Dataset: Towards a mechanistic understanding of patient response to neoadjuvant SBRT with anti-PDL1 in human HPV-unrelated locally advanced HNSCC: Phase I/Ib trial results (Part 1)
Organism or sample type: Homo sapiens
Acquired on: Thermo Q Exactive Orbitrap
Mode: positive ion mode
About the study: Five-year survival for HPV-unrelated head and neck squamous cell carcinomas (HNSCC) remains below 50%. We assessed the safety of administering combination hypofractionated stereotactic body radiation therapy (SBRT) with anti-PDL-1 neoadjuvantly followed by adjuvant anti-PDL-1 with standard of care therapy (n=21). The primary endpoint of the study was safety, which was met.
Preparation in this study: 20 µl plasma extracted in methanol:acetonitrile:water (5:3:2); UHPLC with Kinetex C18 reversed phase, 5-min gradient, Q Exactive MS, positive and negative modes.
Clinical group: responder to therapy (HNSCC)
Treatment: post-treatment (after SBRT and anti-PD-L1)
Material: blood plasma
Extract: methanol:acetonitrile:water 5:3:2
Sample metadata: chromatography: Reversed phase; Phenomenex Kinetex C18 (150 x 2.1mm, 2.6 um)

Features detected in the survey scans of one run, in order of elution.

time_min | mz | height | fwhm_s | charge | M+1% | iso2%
0.55 | 286.942 | 2.2e5 | 2 | - | - | -
0.55 | 159.024 | 2.2e5 | 3 | - | - | -
0.55 | 169.529 | 2.1e5 | 1 | - | - | -
0.55 | 193.002 | 2.1e5 | 2 | - | - | -
0.55 | 180.044 | 2.1e5 | 3 | - | - | -
0.55 | 213.018 | 2.0e5 | 3 | - | - | -
0.55 | 276.954 | 1.9e5 | 3 | - | - | -
0.55 | 89.546 | 1.9e5 | 3 | - | - | -
0.55 | 165.051 | 1.8e5 | 2 | - | - | -
0.55 | 161.014 | 1.7e5 | 2 | - | - | -
0.55 | 325.019 | 1.7e5 | 2 | - | - | -
0.55 | 68.983 | 1.7e5 | 2 | - | - | -
0.55 | 172.045 | 1.6e5 | 2 | - | - | -
0.55 | 126.983 | 1.6e5 | 2 | - | - | -
0.55 | 133.968 | 1.6e5 | 2 | - | - | -
0.55 | 260.977 | 1.4e5 | 2 | - | - | -
0.55 | 91.529 | 1.3e5 | 3 | - | - | -
0.55 | 193.028 | 1.3e5 | 2 | - | - | -
0.55 | 115.958 | 1.3e5 | 2 | - | - | -
0.55 | 155.013 | 1.2e5 | 3 | - | - | -
0.55 | 177.024 | 1.2e5 | 2 | - | - | -
0.55 | 198.011 | 1.1e5 | 2 | - | - | -
0.55 | 137.987 | 1.1e5 | 4 | - | - | -
0.55 | 174.025 | 1.0e5 | 2 | - | - | -
0.55 | 166.010 | 9.8e4 | 2 | - | - | -
0.55 | 184.003 | 9.7e4 | 2 | - | - | -
0.55 | 159.014 | 9.7e4 | 2 | - | - | -
0.55 | 161.029 | 9.6e4 | 2 | - | - | -
0.55 | 137.508 | 8.8e4 | 2 | - | - | -
0.55 | 371.957 | 8.6e4 | 1 | - | - | -
0.55 | 140.002 | 8.6e4 | 2 | - | - | -
0.55 | 106.539 | 8.5e4 | 2 | - | - | -
0.55 | 111.519 | 8.0e4 | 2 | - | - | -
0.55 | 86.026 | 7.5e4 | 3 | - | - | -
0.56 | 195.061 | 3.2e5 | 2 | - | - | -
0.56 | 156.014 | 3.0e5 | 2 | - | - | -
0.56 | 147.999 | 2.9e5 | 2 | - | - | -
0.56 | 170.041 | 2.5e5 | 2 | - | - | -
0.56 | 106.029 | 2.5e5 | 3 | - | - | -
0.56 | 218.984 | 2.3e5 | 2 | - | - | -
0.56 | 149.016 | 2.2e5 | 3 | - | - | -
0.56 | 286.026 | 2.2e5 | 2 | - | - | -
0.56 | 177.051 | 2.2e5 | 2 | - | - | -
0.56 | 270.964 | 2.0e5 | 2 | - | - | -
0.56 | 184.030 | 1.9e5 | 2 | - | - | -
0.56 | 103.549 | 1.8e5 | 2 | - | - | -
0.56 | 138.511 | 1.7e5 | 2 | - | - | -
0.56 | 247.948 | 1.7e5 | 2 | - | - | -
0.56 | 268.015 | 1.6e5 | 2 | - | - | -
0.56 | 144.992 | 1.5e5 | 3 | - | - | -
0.56 | 65.012 | 1.4e5 | 2 | - | - | -
0.56 | 204.989 | 1.4e5 | 2 | - | - | -
0.56 | 139.527 | 1.3e5 | 1 | - | - | -
0.56 | 225.987 | 1.3e5 | 2 | - | - | -
0.56 | 136.001 | 1.3e5 | 2 | - | - | -
0.56 | 272.961 | 1.2e5 | 2 | - | - | -
0.56 | 66.020 | 1.1e5 | 2 | - | - | -
0.56 | 88.521 | 1.1e5 | 3 | - | - | -
0.56 | 197.041 | 1.1e5 | 2 | - | - | -
0.56 | 254.987 | 1.0e5 | 2 | - | - | -
0.56 | 106.004 | 9.8e4 | 2 | - | - | -
0.56 | 96.535 | 1.9e5 | 3 | - | - | -
0.56 | 353.947 | 1.4e5 | 2 | - | - | -
0.56 | 99.045 | 1.2e5 | 3 | - | - | -
0.56 | 201.470 | 1.0e5 | 2 | - | - | -
0.56 | 107.040 | 9.6e4 | 2 | - | - | -
0.57 | 169.009 | 3.0e5 | 3 | - | - | -
0.57 | 101.053 | 2.6e5 | 3 | - | - | -
0.57 | 79.517 | 1.7e5 | 3 | - | - | -
0.57 | 142.034 | 1.5e5 | 3 | - | - | -
0.57 | 88.953 | 1.2e5 | 2 | - | - | -
0.57 | 200.938 | 8.9e4 | 2 | - | - | -
0.57 | 181.028 | 8.7e4 | 3 | - | - | -
0.57 | 344.875 | 2.8e5 | 2 | - | - | -
0.57 | 212.978 | 2.8e5 | 2 | - | - | -
0.57 | 458.855 | 2.6e5 | 1 | - | - | -
0.57 | 259.937 | 2.6e5 | 2 | - | - | -
0.57 | 67.511 | 2.6e5 | 2 | - | - | -
0.57 | 346.908 | 2.6e5 | 1 | - | - | -
0.57 | 115.087 | 2.4e5 | 3 | - | - | -
0.57 | 104.532 | 2.3e5 | 3 | - | - | -
0.57 | 84.011 | 1.9e5 | 4 | - | - | -
0.57 | 218.948 | 1.7e5 | 2 | - | - | -
0.57 | 238.000 | 1.5e5 | 2 | - | - | -
0.57 | 131.090 | 1.5e5 | 2 | - | - | -
0.57 | 130.965 | 1.3e5 | 3 | - | - | -
0.57 | 106.964 | 1.3e5 | 3 | - | - | -
0.57 | 143.011 | 1.3e5 | 3 | - | - | -
0.57 | 93.025 | 1.3e5 | 3 | - | - | -
0.57 | 106.992 | 1.3e5 | 3 | - | - | -
0.57 | 236.921 | 1.2e5 | 2 | - | - | -
0.57 | 158.012 | 1.1e5 | 2 | - | - | -
0.57 | 190.002 | 1.1e5 | 3 | - | - | -
0.57 | 277.957 | 1.1e5 | 2 | - | - | -
0.57 | 70.512 | 1.1e5 | 3 | - | - | -
0.57 | 71.532 | 9.5e4 | 2 | - | - | -
0.58 | 284.938 | 2.9e5 | 1 | - | - | -
0.58 | 396.885 | 2.9e5 | 1 | - | - | -
0.58 | 411.093 | 2.7e5 | 4 | - | - | -
0.58 | 300.915 | 2.6e5 | 1 | - | - | -
